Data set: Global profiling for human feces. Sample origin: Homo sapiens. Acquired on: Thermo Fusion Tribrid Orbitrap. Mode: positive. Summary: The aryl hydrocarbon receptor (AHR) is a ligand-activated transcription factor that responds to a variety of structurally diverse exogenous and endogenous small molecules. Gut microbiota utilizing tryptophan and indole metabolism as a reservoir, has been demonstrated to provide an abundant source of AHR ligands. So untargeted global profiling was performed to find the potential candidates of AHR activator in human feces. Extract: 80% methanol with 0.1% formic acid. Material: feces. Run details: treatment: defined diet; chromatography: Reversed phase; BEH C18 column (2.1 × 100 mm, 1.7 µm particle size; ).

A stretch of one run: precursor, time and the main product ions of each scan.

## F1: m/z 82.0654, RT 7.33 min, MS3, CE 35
[52.6013, 94]
[55.0545, 100]
[75.6899, 91]

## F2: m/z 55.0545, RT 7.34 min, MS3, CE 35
[50.7520, 95]
[51.6457, 100]
[51.9736, 89]

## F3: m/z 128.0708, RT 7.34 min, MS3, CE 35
[79.5500, 76]
[104.8838, 100]
[111.0560, 90]
[114.3063, 81]
[118.9628, 84]

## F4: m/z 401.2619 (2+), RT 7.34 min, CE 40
[58.0417, 9]
[67.4823, 4]
[73.0286, 31]
[80.0546, 7]
[83.8659, 4]
[87.0443, 10]
[89.0600, 100]
[102.0678, 7]
[106.9752, 4]
[124.0793, 5]
[133.0859, 41]
[177.1123, 10]
[178.2690, 8]
[178.2870, 11]
[202.0782, 4]
[209.1886, 5]
[297.1228, 4]

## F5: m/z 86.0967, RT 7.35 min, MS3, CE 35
[67.4880, 100]

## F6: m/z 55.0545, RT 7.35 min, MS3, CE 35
[51.7641, 100]
[52.8913, 92]
[53.2987, 85]

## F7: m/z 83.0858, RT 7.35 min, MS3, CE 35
[55.0547, 100]
[57.3632, 48]
[65.2095, 47]

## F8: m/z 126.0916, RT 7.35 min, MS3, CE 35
[53.3295, 79]
[56.9429, 75]
[57.6278, 79]
[62.5530, 83]
[66.8806, 75]
[69.0211, 78]
[72.4451, 86]
[76.8553, 79]
[80.4655, 79]
[82.2623, 81]
[87.5906, 84]
[87.7832, 81]
[89.8232, 91]
[90.4451, 78]
[96.2296, 86]
[98.3769, 92]
[101.1290, 78]
[101.9028, 78]
[110.0388, 87]
[112.4744, 83]
[114.7739, 100]
[117.6680, 85]

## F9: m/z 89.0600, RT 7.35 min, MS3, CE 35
[50.0892, 79]
[56.7108, 74]
[57.0008, 86]
[57.4860, 81]
[58.1501, 79]
[61.3241, 71]
[62.2118, 83]
[62.8878, 80]
[63.0800, 75]
[63.4728, 79]
[63.8038, 74]
[67.0401, 71]
[67.1127, 80]
[70.9232, 85]
[72.0279, 69]
[72.7961, 78]
[77.2058, 88]
[81.3168, 79]
[82.0758, 87]
[82.7986, 100]
[83.2608, 77]
[85.3825, 71]

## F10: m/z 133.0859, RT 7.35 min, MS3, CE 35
[53.2909, 83]
[54.2643, 100]
[56.6171, 76]
[60.0015, 95]
[62.8242, 77]
[63.4501, 87]
[65.9624, 82]
[69.6960, 78]
[70.4599, 78]
[71.0048, 81]
[72.7468, 85]
[75.0320, 85]
[81.3059, 77]
[83.0850, 81]
[85.8729, 81]
[86.3656, 82]
[96.5520, 79]
[105.9704, 83]
[121.5401, 80]
[127.2350, 82]
[129.2898, 83]
[130.3627, 79]

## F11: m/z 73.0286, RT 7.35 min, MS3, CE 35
[50.4008, 100]
[50.6634, 87]

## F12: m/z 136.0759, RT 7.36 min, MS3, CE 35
[65.0391, 10]
[67.0545, 10]
[77.0389, 100]
[91.0544, 79]
[93.0581, 13]
[93.0702, 26]
[95.0489, 33]
[97.5422, 7]
[103.7160, 8]
[108.0807, 12]
[136.0756, 58]

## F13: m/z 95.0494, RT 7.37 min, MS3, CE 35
[51.0231, 16]
[54.6537, 13]
[77.0387, 100]
[77.3216, 11]
[86.1175, 11]
[87.7480, 10]
[95.0489, 59]

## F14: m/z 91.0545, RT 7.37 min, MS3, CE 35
[50.8762, 4]
[65.0387, 58]
[68.4700, 4]
[91.0545, 100]

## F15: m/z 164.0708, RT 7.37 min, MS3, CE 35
[78.1655, 20]
[91.0542, 17]
[131.4229, 18]
[136.0759, 100]
[137.9905, 17]
[154.0659, 29]

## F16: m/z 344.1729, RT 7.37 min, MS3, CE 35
[108.0811, 20]
[120.0809, 36]
[121.0887, 44]
[122.0963, 10]
[132.0815, 14]
[134.0961, 11]
[136.0759, 63]
[164.0707, 100]
[166.0859, 23]
[178.2708, 15]
[179.0938, 12]
[180.1018, 55]
[197.1077, 9]
[198.1149, 25]
[211.1228, 46]
[212.1299, 12]
[269.1283, 10]
[270.1366, 10]
[271.1438, 55]
[284.1529, 9]
[285.1599, 46]
[344.1734, 27]

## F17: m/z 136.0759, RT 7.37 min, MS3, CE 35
[51.6702, 96]
[55.5859, 91]
[55.9934, 93]
[58.1468, 92]
[59.7451, 94]
[65.6182, 92]
[66.0289, 85]
[67.6557, 97]
[70.0002, 89]
[70.2646, 93]
[87.2715, 99]
[88.8076, 93]
[100.3210, 92]
[101.1981, 95]
[112.1657, 98]
[114.6872, 92]
[114.8592, 92]
[121.7808, 100]
[127.1385, 98]
[127.9475, 91]
[129.5506, 100]
[132.7233, 92]

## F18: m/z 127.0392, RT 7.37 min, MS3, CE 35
[53.0390, 10]
[57.9437, 5]
[91.9907, 5]
[109.0285, 11]
[127.0388, 100]

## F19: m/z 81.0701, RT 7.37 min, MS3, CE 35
[53.0390, 100]
[79.0545, 65]

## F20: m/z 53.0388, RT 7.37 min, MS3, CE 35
[51.0232, 100]

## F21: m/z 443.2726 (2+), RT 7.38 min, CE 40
[55.0545, 4]
[69.0337, 45]
[73.0286, 10]
[83.0494, 12]
[84.0815, 6]
[87.0444, 40]
[89.0600, 100]
[95.0500, 5]
[99.0443, 26]
[111.0444, 10]
[113.0594, 5]
[122.0644, 4]
[125.0598, 4]
[133.0863, 30]
[155.0698, 5]
[177.1129, 4]
[178.2810, 31]
[189.1569, 4]
[202.0780, 4]
[229.9767, 4]
[240.6122, 4]
[583.0046, 4]

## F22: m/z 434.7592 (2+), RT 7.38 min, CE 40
[55.0546, 5]
[69.0338, 41]
[73.0288, 11]
[75.3712, 3]
[83.0495, 11]
[87.0443, 40]
[89.0600, 100]
[95.0493, 4]
[99.0444, 21]
[100.4399, 3]
[111.0444, 11]
[133.0862, 36]
[134.0893, 3]
[155.0703, 5]
[157.2208, 3]
[177.1127, 6]
[178.0049, 3]
[178.2697, 3]
[178.2850, 10]
[183.9554, 3]
[202.0759, 4]
[783.4663, 3]

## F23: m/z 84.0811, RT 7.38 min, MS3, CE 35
[55.0546, 9]
[56.0497, 43]
[82.0657, 8]
[84.0811, 100]

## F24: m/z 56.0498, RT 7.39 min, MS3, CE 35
[52.7728, 100]

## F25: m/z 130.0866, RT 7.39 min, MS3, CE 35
[81.6678, 100]

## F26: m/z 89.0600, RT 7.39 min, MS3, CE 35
[52.9607, 100]
[53.7508, 98]
[55.1679, 92]
[56.3133, 85]
[58.0935, 98]
[59.1081, 82]
[59.2531, 100]
[60.0630, 90]
[63.9364, 94]
[65.4625, 94]
[65.9416, 86]
[66.8969, 86]
[69.8833, 68]
[71.8467, 94]
[74.5101, 90]
[80.8793, 96]
[81.9842, 81]
[82.6076, 98]

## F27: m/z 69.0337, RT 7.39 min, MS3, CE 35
[52.9064, 85]
[53.5931, 79]
[55.0660, 94]
[56.0276, 90]
[58.2170, 100]
[58.4225, 95]
[59.8867, 87]
[61.5109, 95]
[63.4708, 92]
[64.3650, 88]
[64.6491, 96]

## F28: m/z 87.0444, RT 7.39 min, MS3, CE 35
[50.0336, 75]
[50.2554, 72]
[55.7274, 88]
[59.4461, 77]
[59.7494, 81]
[60.6254, 84]
[61.2570, 77]
[63.5136, 74]
[69.9246, 83]
[70.6078, 75]
[72.7333, 81]
[73.1052, 77]
[74.2394, 85]
[76.3792, 87]
[77.3235, 86]
[78.4985, 78]
[83.2520, 100]

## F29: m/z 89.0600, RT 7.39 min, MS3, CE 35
[51.4026, 100]
[52.5072, 78]
[54.3673, 91]
[54.5371, 94]
[55.8649, 70]
[56.0557, 81]
[57.2414, 79]
[57.6344, 77]
[61.3985, 83]
[63.0466, 69]
[64.6652, 92]
[64.8528, 78]
[69.9685, 73]
[72.2487, 82]
[74.7890, 93]
[81.3262, 79]
[85.6698, 90]
[87.5034, 71]

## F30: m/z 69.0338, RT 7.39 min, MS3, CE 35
[50.7345, 92]
[54.7661, 100]

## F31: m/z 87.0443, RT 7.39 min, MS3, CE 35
[53.8254, 85]
[59.0692, 88]
[65.4102, 80]
[69.5016, 100]

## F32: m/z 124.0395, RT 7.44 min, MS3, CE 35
[57.1304, 7]
[59.4681, 7]
[78.0339, 28]
[80.0497, 41]
[80.8984, 6]
[96.0444, 9]
[109.7746, 6]
[124.0396, 100]

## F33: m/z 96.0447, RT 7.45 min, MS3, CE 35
[68.0495, 11]
[78.0342, 22]
[78.6159, 5]
[96.0445, 100]

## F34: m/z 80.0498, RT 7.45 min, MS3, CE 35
[53.0389, 17]
[80.0496, 100]

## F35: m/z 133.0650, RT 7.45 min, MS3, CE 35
[79.0545, 25]
[82.1563, 8]
[103.0547, 9]
[105.0700, 100]
[133.0645, 60]

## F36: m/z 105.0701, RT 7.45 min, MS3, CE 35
[50.7679, 30]
[65.9367, 34]
[77.0387, 73]
[79.0542, 67]
[90.6663, 30]
[95.0490, 39]
[95.1103, 26]
[96.5732, 26]
[103.0548, 33]
[105.0705, 100]

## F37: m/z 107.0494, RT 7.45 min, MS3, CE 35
[59.7218, 60]
[77.0391, 96]
[91.8656, 60]
[95.0490, 100]

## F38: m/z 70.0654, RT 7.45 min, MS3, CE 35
[70.0652, 100]

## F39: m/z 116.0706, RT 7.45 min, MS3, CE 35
[51.1482, 80]
[60.0641, 100]
[62.8801, 80]
[68.9663, 87]
[87.5455, 83]

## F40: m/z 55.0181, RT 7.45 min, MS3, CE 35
[50.1968, 100]
[50.6323, 86]
[50.9144, 88]
[51.0400, 90]
[51.2845, 89]
[51.3356, 100]
[51.5664, 98]

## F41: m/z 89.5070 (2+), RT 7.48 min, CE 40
[55.7429, 6]
[55.9347, 27]
[56.9131, 6]
[72.0448, 10]
[72.0811, 28]
[72.9374, 100]
[77.9988, 20]
[87.0044, 24]
[87.4946, 6]
[99.9484, 8]
[111.5473, 5]
[113.9639, 96]
[178.2861, 19]

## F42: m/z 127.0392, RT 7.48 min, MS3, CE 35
[53.0388, 12]
[55.0184, 5]
[95.3037, 4]
[99.0903, 5]
[109.0284, 11]
[127.0392, 100]

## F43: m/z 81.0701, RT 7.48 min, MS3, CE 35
[53.0388, 99]
[69.0841, 55]
[69.0938, 54]
[79.0548, 100]
[81.0703, 100]

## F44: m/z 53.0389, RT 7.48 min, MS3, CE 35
[51.0232, 100]

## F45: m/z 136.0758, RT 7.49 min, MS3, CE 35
[70.3875, 22]
[74.8871, 23]
[77.0390, 94]
[91.0547, 100]
[93.0711, 26]
[95.0491, 35]
[136.0752, 44]

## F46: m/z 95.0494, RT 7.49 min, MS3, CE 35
[63.5200, 40]
[77.0387, 100]
[95.0501, 72]

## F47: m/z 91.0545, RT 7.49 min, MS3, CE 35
[57.0741, 15]
[65.0390, 57]
[91.0544, 100]

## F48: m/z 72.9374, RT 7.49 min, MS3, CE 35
[54.3569, 24]
[54.5335, 24]
[55.9347, 34]
[61.1122, 24]
[72.9374, 100]

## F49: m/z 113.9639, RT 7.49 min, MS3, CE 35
[72.9375, 100]
[76.8798, 14]

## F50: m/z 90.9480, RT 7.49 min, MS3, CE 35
[55.1457, 52]
[70.0534, 59]
[72.9373, 100]
[73.6163, 60]

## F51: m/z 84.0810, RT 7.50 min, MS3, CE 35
[55.0547, 5]
[56.0497, 41]
[62.7264, 3]
[82.0652, 7]
[84.0810, 100]

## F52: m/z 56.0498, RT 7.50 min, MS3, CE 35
[51.1784, 100]

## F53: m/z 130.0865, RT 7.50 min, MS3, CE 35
[64.8424, 94]
[75.7440, 100]
[84.0810, 97]

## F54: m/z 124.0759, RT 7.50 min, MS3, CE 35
[79.0545, 58]
[81.0575, 51]
[96.0811, 55]
[106.0655, 50]
[124.0762, 100]

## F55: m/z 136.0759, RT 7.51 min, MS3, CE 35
[62.8120, 64]
[78.1858, 57]
[91.0554, 84]
[93.0587, 74]
[108.0813, 100]
[136.0769, 70]

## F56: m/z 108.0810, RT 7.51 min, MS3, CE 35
[93.0576, 89]
[108.0816, 100]

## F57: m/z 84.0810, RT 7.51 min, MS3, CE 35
[79.3225, 100]

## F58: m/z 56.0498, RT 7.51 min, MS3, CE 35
[50.7431, 100]
[54.2452, 94]

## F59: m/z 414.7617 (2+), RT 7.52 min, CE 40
[58.0416, 5]
[59.2649, 5]
[67.5365, 5]
[73.0288, 29]
[87.0444, 8]
[89.0600, 100]
[133.0860, 28]
[178.2740, 33]
[178.2928, 9]
[196.8147, 5]
[202.0792, 5]
[481.4651, 5]

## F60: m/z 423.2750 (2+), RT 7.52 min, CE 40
[58.0416, 6]
[73.0288, 42]
[84.0810, 7]
[87.0443, 18]
[89.0600, 100]
[102.0678, 11]
[111.8737, 5]
[133.0864, 42]
[177.1125, 14]
[178.2831, 19]
[186.0800, 6]
[202.0773, 6]
[366.7815, 6]
[371.0938, 6]
[415.8389, 6]

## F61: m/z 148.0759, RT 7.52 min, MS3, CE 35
[54.7982, 84]
[148.0762, 100]

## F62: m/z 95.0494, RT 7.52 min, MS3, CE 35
[63.0152, 40]
[66.9477, 48]
[77.0389, 100]
[85.8335, 41]
[87.5577, 45]

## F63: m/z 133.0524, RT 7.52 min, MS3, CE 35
[72.0249, 12]
[84.1906, 13]
[84.8563, 17]
[104.0495, 100]
[105.0575, 45]
[107.5450, 13]
[109.2811, 14]
[121.4793, 13]
[133.0529, 96]
